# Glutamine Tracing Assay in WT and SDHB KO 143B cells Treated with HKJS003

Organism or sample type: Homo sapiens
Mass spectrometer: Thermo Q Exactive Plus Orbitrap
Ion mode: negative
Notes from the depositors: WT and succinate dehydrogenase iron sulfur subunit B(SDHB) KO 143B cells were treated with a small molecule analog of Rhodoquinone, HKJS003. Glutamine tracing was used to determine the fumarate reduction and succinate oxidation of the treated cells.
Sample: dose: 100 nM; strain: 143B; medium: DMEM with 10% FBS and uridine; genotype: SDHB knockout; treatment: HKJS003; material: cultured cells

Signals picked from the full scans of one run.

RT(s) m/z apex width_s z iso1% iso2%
465 268.902 1.3e5 6 - - -
465 438.985 9.2e4 7 - - -
466 176.056 2.1e5 11 - - -
466 241.029 2.0e5 5 - - -
466 205.052 1.8e5 7 - - -
466 360.011 1.7e5 6 - - -
466 129.018 1.2e5 31 - - -
466 236.077 1.1e5 8 - - -
466 211.931 9.8e4 6 - - -
466 471.079 9.4e4 7 - - -
466 240.033 8.2e4 4 - - -
466 146.045 7.9e4 13 - - -
466 284.775 7.2e4 4 - - -
466 236.114 6.5e4 9 - - -
466 131.045 6.4e4 10 - - -
466 327.037 5.7e4 7 - - -
466 265.019 5.1e4 9 - - -
466 121.045 5.0e4 7 - - -
466 243.026 1.2e5 4 - - -
467 217.018 3.3e5 7 - - -
467 311.103 2.3e5 6 1 7 -
467 211.973 1.7e5 6 - - -
467 150.886 1.6e5 9 - - -
467 213.971 1.6e5 7 - - -
467 294.179 1.5e5 26 - - -
467 134.864 1.2e5 33 - - -
467 247.920 1.2e5 5 - - -
467 233.043 1.1e5 8 - - -
467 329.153 1.1e5 14 1 14 40
467 232.084 7.6e4 14 - - -
467 230.068 7.2e4 7 - - -
467 266.116 6.2e4 6 - - -
467 170.046 5.9e4 7 - - -
467 253.084 5.5e4 9 - - -
467 244.985 5.3e4 4 - - -
468 239.077 9.6e4 14 - - -
468 507.056 5.5e4 7 - - -
469 120.055 4.6e5 7 - - -
469 162.838 4.3e5 6 - - -
469 121.032 3.8e5 29 - - -
469 160.841 3.8e5 7 - - -
469 277.051 2.9e5 12 1 6 -
469 116.034 2.3e5 43 - - -
469 132.867 2.3e5 47 - - -
469 217.021 1.8e5 9 - - -
469 169.833 1.8e5 6 - - -
469 105.018 1.7e5 24 - - -
469 165.077 9.1e4 6 - - -
469 110.975 8.8e4 14 - - -
469 136.862 8.1e4 9 - - -
469 245.924 7.5e4 6 - - -
469 170.832 7.2e4 9 - - -
469 180.989 6.2e4 6 - - -
469 175.996 6.1e4 6 - - -
469 353.014 1.2e5 7 - - -
469 258.982 9.8e4 6 - - -
469 260.980 8.7e4 6 - - -
469 277.074 6.2e4 7 - - -
469 366.058 5.1e4 6 - - -
470 197.807 3.9e5 7 - - -
470 195.810 3.2e5 6 - - -
470 187.097 2.0e5 36 - - -
470 369.121 1.5e5 10 1 10 -
470 132.019 1.4e5 7 - - -
470 297.053 1.3e5 7 - - -
470 102.018 1.2e5 26 - - -
470 137.046 1.2e5 6 - - -
470 178.061 1.1e5 33 - - -
470 107.037 1.0e5 7 - - -
470 89.020 9.2e4 21 - - -
470 355.011 8.5e4 6 - - -
470 200.057 8.5e4 6 - - -
470 218.068 7.5e4 7 - - -
470 193.073 7.3e4 6 - - -
470 155.035 7.2e4 6 - - -
470 338.063 5.7e4 6 - - -
470 310.062 5.1e4 6 - - -
470 246.922 3.0e5 7 - - -
470 295.055 1.6e5 8 - - -
470 331.001 1.0e5 8 - - -
472 88.003 2.8e5 37 - - -
472 72.008 2.8e5 7 - - -
472 158.081 2.5e5 29 - - -
472 133.991 2.4e5 33 - - -
472 199.804 2.3e5 6 - - -
472 192.066 1.8e5 29 - - -
472 248.919 1.7e5 8 - - -
472 161.082 1.6e5 30 - - -
472 138.030 1.6e5 24 - - -
472 329.006 1.3e5 7 - - -
472 105.037 1.0e5 19 - - -
472 191.093 1.0e5 10 - - -
472 158.035 8.4e4 6 - - -
472 210.945 6.8e4 7 - - -
472 199.073 5.8e4 6 - - -
472 74.992 5.7e4 7 - - -
472 164.115 5.4e4 7 - - -
472 472.043 5.0e4 6 - - -
472 293.011 4.2e5 7 1 4 40
472 330.003 1.1e5 9 - - -
472 238.108 6.4e4 36 - - -
472 275.000 5.7e4 7 - - -
473 178.006 2.7e5 6 - - -
473 142.050 1.7e5 37 - - -
473 117.055 1.2e5 51 - - -
473 282.252 1.0e5 46 - - -
473 491.233 9.3e4 10 - - -
473 135.011 7.5e4 10 - - -
473 665.121 6.6e4 13 - - -
473 425.065 5.5e4 9 - - -
473 253.217 1.4e5 25 - - -
473 317.050 7.5e4 4 - - -
475 158.043 1.2e5 7 - - -
475 269.249 1.1e5 43 - - -
475 154.086 1.1e5 21 - - -
475 378.137 9.7e4 6 1 25 -
475 445.083 9.4e4 24 - - -
475 113.060 8.3e4 14 - - -
475 400.131 6.9e4 4 - - -
475 277.033 5.3e4 7 - - -
475 664.119 2.3e5 10 - - -
475 412.087 1.5e5 6 - - -
475 293.029 1.2e5 8 - - -
475 281.073 8.8e4 6 - - -
475 413.085 7.5e4 6 - - -
476 72.008 4.1e5 9 - - -
476 305.104 2.8e5 10 - - -
476 200.053 2.7e5 7 - - -
476 78.958 2.6e5 7 - - -
476 158.046 2.0e5 17 - - -
476 212.054 1.6e5 6 - - -
476 112.039 1.6e5 30 - - -
476 89.013 1.3e5 16 - - -
476 256.120 1.2e5 13 - - -
476 119.047 1.2e5 11 - - -
476 170.996 1.2e5 31 - - -
476 126.030 1.1e5 33 - - -
476 127.014 1.0e5 23 - - -
476 116.927 9.5e4 23 - - -
476 158.071 9.5e4 6 - - -
476 172.957 9.4e4 11 - - -
476 329.040 8.4e4 9 - - -
476 153.030 8.3e4 23 - - -
476 292.017 8.2e4 7 - - -
476 267.100 7.4e4 21 - - -
476 227.104 6.9e4 4 - - -
476 141.030 6.6e4 7 - - -
476 115.003 6.1e4 10 - - -
476 137.023 6.0e4 7 - - -
476 173.117 5.9e4 9 - - -
476 330.038 5.9e4 9 - - -
476 114.901 5.8e4 7 - - -
476 227.069 5.1e4 3 - - -
476 273.111 5.1e4 4 - - -
476 546.173 2.0e5 16 - - -
476 499.148 7.3e4 24 1 22 -
476 374.094 7.1e4 7 - - -
476 463.094 6.9e4 14 1 28 -
477 85.028 4.7e5 11 - - -
477 202.073 3.3e5 16 - - -
477 430.157 3.2e5 6 1 19 -
477 146.035 2.7e5 17 - - -
477 160.051 2.7e5 28 - - -
477 183.067 1.9e5 7 - - -
477 249.109 1.5e5 10 - - -
477 295.103 1.4e5 6 - - -
477 150.030 1.4e5 28 - - -
477 108.056 1.4e5 27 - - -
477 203.093 1.3e5 16 - - -
477 174.067 1.3e5 24 - - -
477 127.075 1.3e5 16 - - -
477 159.030 1.2e5 10 - - -
477 312.047 1.1e5 6 - - -
477 119.060 1.1e5 13 - - -
477 175.072 1.0e5 10 - - -
477 142.040 1.0e5 13 - - -
477 140.071 9.1e4 24 - - -
477 182.963 9.1e4 13 - - -
477 199.062 8.9e4 13 - - -
477 164.082 7.8e4 13 - - -
477 505.248 7.6e4 11 - - -
477 135.019 6.7e4 7 - - -
477 128.071 6.2e4 11 - - -
477 97.003 6.0e4 7 - - -
477 358.136 5.6e4 4 - - -
477 293.137 5.6e4 10 - - -
477 370.113 5.4e4 21 - - -
477 340.071 5.3e4 7 - - -
477 256.085 5.2e4 6 - - -
477 271.095 5.2e4 6 - - -
479 271.103 2.2e5 7 1 9 -
479 194.049 1.3e5 10 - - -
479 217.119 1.1e5 9 - - -
479 279.233 6.0e4 50 - - -
479 199.097 5.3e4 10 - - -
480 211.083 3.7e5 11 - - -
480 139.984 2.1e5 16 - - -
480 124.039 9.7e4 10 - - -
480 353.090 8.7e4 13 - - -
480 108.044 8.5e4 20 - - -
480 191.067 6.2e4 10 - - -
480 151.039 5.9e4 6 - - -
480 367.086 5.5e4 21 - - -
482 359.120 2.6e5 12 - - -
482 388.169 1.5e5 10 - - -
482 97.028 1.4e5 40 - - -
482 114.027 1.2e5 20 - - -
482 185.118 1.2e5 26 - - -
482 397.116 1.2e5 13 - - -
482 99.008 1.1e5 30 - - -
482 138.019 1.1e5 30 - - -
482 297.244 1.1e5 54 - - -
482 349.162 8.7e4 9 - - -
482 314.113 8.6e4 13 - - -
482 417.188 8.0e4 17 - - -
482 385.116 7.0e4 18 - - -
482 271.228 6.9e4 23 - - -
482 228.990 1.2e5 14 - - -
482 644.269 1.0e5 10 1 29 -
482 283.114 8.5e4 9 - - -
482 466.168 5.1e4 10 - - -
483 115.075 4.5e5 23 - - -
483 162.076 3.3e5 9 - - -
483 100.039 2.0e5 30 - - -
483 110.071 1.9e5 13 - - -
483 411.165 1.7e5 10 - - -
483 155.058 1.5e5 11 - - -
483 95.013 1.5e5 23 - - -
483 244.084 1.3e5 9 - - -
483 241.072 1.2e5 12 - - -
483 151.050 1.2e5 44 - - -
483 228.064 1.1e5 7 - - -
483 693.263 1.0e5 10 1 21 -
483 100.984 9.8e4 23 - - -
483 224.094 8.9e4 24 - - -
483 304.106 8.5e4 13 - - -
483 228.205 8.4e4 21 - - -
483 162.048 7.6e4 6 - - -
483 170.081 7.4e4 11 - - -
483 473.240 5.6e4 13 - - -
483 549.175 7.9e4 17 - - -
484 93.045 3.0e5 13 - - -
484 192.988 3.0e5 10 - - -
484 125.000 2.9e5 11 - - -
484 181.027 2.8e5 13 - - -
484 346.127 1.7e5 11 - - -
484 319.091 1.7e5 13 - - -
484 213.016 1.4e5 10 - - -
484 110.024 1.4e5 40 - - -
484 103.998 1.2e5 28 - - -
484 442.125 1.0e5 9 - - -
484 91.039 8.1e4 20 - - -
484 158.035 8.0e4 6 - - -
484 238.128 7.8e4 40 - - -
484 102.027 6.4e4 11 - - -
485 428.215 1.7e5 13 1 20 -
485 317.112 8.6e4 12 - - -
485 418.149 8.1e4 11 1 18 -
485 282.092 6.8e4 13 - - -
485 559.204 5.0e4 9 - - -
486 152.995 3.8e5 11 - - -
486 99.019 3.6e5 30 - - -
486 81.044 3.4e5 27 - - -
486 282.066 2.3e5 16 - - -
486 230.019 2.3e5 8 - - -
486 76.003 2.2e5 10 - - -
486 97.039 2.0e5 30 - - -
486 204.088 1.7e5 21 - - -
486 83.013 1.7e5 23 - - -
486 120.019 1.7e5 8 - - -
486 135.055 1.7e5 30 - - -
486 115.014 1.6e5 11 - - -
486 239.140 1.5e5 38 - - -
486 134.071 1.5e5 27 - - -
486 156.056 1.4e5 24 - - -
486 513.199 1.3e5 8 1 21 -
486 96.055 1.3e5 27 - - -
486 167.011 1.3e5 13 - - -
486 164.082 1.2e5 8 - - -
486 135.030 1.2e5 7 - - -
486 117.074 9.6e4 27 - - -
486 85.998 9.4e4 13 - - -
486 575.199 9.0e4 9 1 13 -
486 102.018 8.7e4 8 - - -
486 376.138 7.7e4 12 - - -
486 203.057 7.4e4 9 - - -
486 311.110 6.7e4 8 - - -
486 295.043 6.2e4 8 - - -
486 221.067 5.3e4 6 - - -
486 305.124 1.2e5 7 - - -
486 288.076 1.0e5 14 - - -
486 227.992 9.6e4 14 - - -
486 300.086 8.2e4 11 - - -
487 180.059 2.0e5 20 - - -
487 122.024 1.2e5 24 - - -
487 103.039 9.3e4 10 - - -
487 158.071 6.7e4 6 - - -
487 366.049 6.2e4 13 - - -
489 93.033 4.4e5 38 - - -
489 225.061 2.5e5 12 - - -
489 199.133 7.7e4 16 - - -
489 111.008 7.3e4 6 - - -
489 666.279 1.7e5 7 - - -
489 571.229 1.0e5 8 - - -
490 325.126 2.6e5 10 - - -
490 427.126 2.4e5 10 - - -
490 176.056 1.7e5 16 - - -
490 72.992 1.3e5 21 - - -
490 408.172 1.1e5 9 - - -
490 117.068 1.0e5 30 - - -
490 382.551 9.9e4 10 2 49 -
490 269.133 8.6e4 10 - - -
490 365.051 7.9e4 16 - - -
490 403.195 7.8e4 14 - - -
490 348.107 7.3e4 8 - - -
490 124.039 7.0e4 7 - - -
490 360.069 6.1e4 11 - - -
490 262.084 6.0e4 11 - - -
490 555.155 1.7e5 8 - - -
490 313.122 1.5e5 11 - - -
490 402.165 1.2e5 7 - - -
490 349.047 9.5e4 11 - - -
490 638.214 9.1e4 8 1 21 -
490 426.130 6.5e4 11 - - -
492 304.071 3.7e5 10 - - -
492 136.990 2.3e5 57 - - -
492 209.094 9.6e4 10 - - -
492 221.154 9.1e4 31 - - -
492 181.084 9.1e4 7 - - -
492 348.050 8.9e4 10 - - -
492 246.100 7.7e4 4 - - -
492 230.068 7.4e4 4 - - -
492 155.036 6.8e4 6 - - -
492 278.981 6.0e4 8 - - -
492 584.239 5.8e4 6 - - -
492 246.076 5.5e4 10 - - -
492 302.073 5.0e4 4 - - -
492 502.175 4.6e5 8 1 19 4
492 554.159 9.0e4 7 - - -
492 528.108 6.2e4 6 - - -
492 556.175 5.6e4 7 - - -
493 331.132 2.8e5 11 - - -
493 501.179 1.3e5 8 - - -
493 123.995 1.2e5 10 - - -
493 392.157 1.1e5 16 - - -
493 432.130 1.1e5 8 - - -
493 97.110 1.1e5 11 - - -
493 221.077 8.1e4 4 - - -
493 227.104 7.2e4 11 - - -
493 234.076 6.7e4 4 - - -
493 350.044 6.5e4 4 - - -
493 250.094 6.0e4 20 - - -
493 377.122 5.3e4 6 - - -
493 428.130 5.2e4 10 - - -
493 307.115 1.3e5 20 - - -
493 347.053 8.0e4 10 1 12 -
493 407.080 7.5e4 11 - - -
493 506.125 5.6e4 7 - - -
494 165.019 4.1e5 14 - - -
494 74.023 3.7e5 6 - - -
494 81.044 2.8e5 7 - - -
494 196.054 2.4e5 8 - - -
494 100.003 1.6e5 28 - - -
494 382.104 1.4e5 10 - - -
494 340.122 1.4e5 7 - - -
494 139.050 1.4e5 21 - - -
494 124.024 1.1e5 7 - - -
494 438.137 1.0e5 8 - - -
494 492.120 9.5e4 6 - - -
494 239.077 7.5e4 13 - - -
494 284.062 6.9e4 4 - - -
494 283.075 6.4e4 16 - - -
494 332.157 5.5e4 7 - - -
495 322.112 5.1e4 10 - - -
496 219.064 1.9e5 10 - - -
496 166.017 1.9e5 10 - - -
496 447.126 1.8e5 8 1 9 -
496 125.023 1.7e5 24 - - -
496 382.048 1.7e5 7 - - -
496 364.092 1.7e5 13 - - -
496 464.141 1.7e5 7 - - -
496 134.055 1.6e5 6 - - -
496 343.109 1.6e5 16 - - -
496 81.952 1.5e5 13 - - -
496 188.049 1.1e5 6 - - -
496 305.065 1.0e5 11 - - -
496 244.120 5.0e4 4 - - -
496 471.070 7.2e4 8 - - -
497 277.088 4.3e5 9 - - -
497 150.078 3.0e5 10 - - -
497 146.024 1.6e5 57 - - -
497 236.096 9.9e4 10 - - -
497 270.066 9.8e4 10 - - -
497 213.077 9.4e4 13 - - -
497 600.208 7.1e4 4 - - -
497 273.111 6.0e4 4 - - -
497 240.120 5.6e4 8 - - -
497 276.101 5.0e4 4 - - -
497 251.018 1.6e5 7 - - -
497 437.118 7.0e4 14 - - -
